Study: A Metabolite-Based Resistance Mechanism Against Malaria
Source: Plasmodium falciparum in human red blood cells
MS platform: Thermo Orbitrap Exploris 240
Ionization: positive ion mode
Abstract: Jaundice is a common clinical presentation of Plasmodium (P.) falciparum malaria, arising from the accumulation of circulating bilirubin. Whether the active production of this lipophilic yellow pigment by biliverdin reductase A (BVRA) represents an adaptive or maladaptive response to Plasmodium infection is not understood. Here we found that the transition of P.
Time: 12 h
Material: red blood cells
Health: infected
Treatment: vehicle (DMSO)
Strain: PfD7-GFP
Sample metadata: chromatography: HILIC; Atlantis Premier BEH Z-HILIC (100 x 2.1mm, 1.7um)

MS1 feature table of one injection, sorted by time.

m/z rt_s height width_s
885.6333 990 1.8e5 16
885.5236 990 1.5e5 5
796.6852 990 1.5e5 12
847.2202 990 1.3e5 14
756.5998 990 1.3e5 6
897.8182 990 8.6e4 8
838.5543 991 3.2e5 9
793.8928 991 2.0e5 11
758.0509 991 1.8e5 8
845.4388 991 1.8e5 16
754.2971 991 1.2e5 7
805.4236 991 1.2e5 10
795.7365 991 1.2e5 6
888.5864 991 1.1e5 7
800.2086 992 3.4e5 18
799.6839 992 2.9e5 23
797.8961 992 2.9e5 14
887.2908 992 2.3e5 15
793.9986 992 2.3e5 14
837.3880 992 1.4e5 6
754.9995 992 1.4e5 15
60.0443 992 1.3e5 47
759.7016 993 3.4e5 30
838.1629 993 3.3e5 11
794.1034 993 2.6e5 20
758.7009 993 2.5e5 12
892.4695 993 2.3e5 37
841.9445 993 2.2e5 27
888.1764 993 2.2e5 13
836.7735 993 1.3e5 7
842.9987 994 2.7e5 30
805.6869 994 1.7e5 10
891.4111 994 1.6e5 4
896.5829 994 1.3e5 5
763.4462 994 1.3e5 5
844.3850 995 3.7e5 5
889.5860 995 3.3e5 10
796.5788 995 2.6e5 9
795.9460 995 2.1e5 11
886.6430 995 1.4e5 7
